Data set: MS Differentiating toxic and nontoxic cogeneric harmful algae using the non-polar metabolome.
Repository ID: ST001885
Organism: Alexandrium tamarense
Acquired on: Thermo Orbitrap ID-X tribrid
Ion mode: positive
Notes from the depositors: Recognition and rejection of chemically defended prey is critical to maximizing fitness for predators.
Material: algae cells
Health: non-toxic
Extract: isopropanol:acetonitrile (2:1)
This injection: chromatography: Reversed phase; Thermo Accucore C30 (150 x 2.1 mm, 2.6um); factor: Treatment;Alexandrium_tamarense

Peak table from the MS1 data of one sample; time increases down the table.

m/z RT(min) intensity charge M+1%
1646.352 7.70 3.0e5 1 138
1642.401 7.70 2.9e5 1 58
889.650 7.70 2.7e5 - -
1697.052 7.71 2.5e6 1 139
1473.184 7.71 9.7e5 1 111
1525.421 7.71 5.8e5 1 111
1615.381 7.71 5.4e5 1 94
1546.108 7.71 5.2e5 1 110
1529.419 7.71 4.7e5 1 51
1132.854 7.71 4.4e5 1 63
1672.367 7.71 4.4e5 1 115
1717.428 7.72 7.6e5 1 100
1667.413 7.72 5.0e5 1 96
1722.383 7.72 5.0e5 1 115
828.708 7.72 4.6e5 1 70
896.755 7.72 3.8e5 - -
889.668 7.72 2.6e5 - -
896.770 7.72 1.9e6 1 66
924.801 7.72 5.1e5 - -
907.759 7.72 4.6e5 - -
950.729 7.72 3.8e5 1 54
940.796 7.72 3.0e5 - -
1819.475 7.73 1.7e6 1 127
804.708 7.73 1.5e6 1 35
1769.458 7.73 1.2e6 1 101
974.817 7.73 1.1e6 1 87
939.684 7.73 1.1e6 1 56
1014.848 7.73 1.0e6 1 75
745.632 7.73 7.6e5 1 50
960.802 7.73 7.2e5 1 73
854.724 7.73 6.9e5 1 68
1824.431 7.73 6.9e5 1 155
1846.493 7.73 4.8e5 1 60
1671.037 7.73 4.3e5 1 105
991.697 7.73 4.0e5 1 54
752.692 7.73 3.5e5 - -
890.781 7.73 3.2e5 - -
810.755 7.74 2.6e6 1 48
1064.864 7.74 8.9e5 1 87
1028.864 7.74 7.9e5 1 71
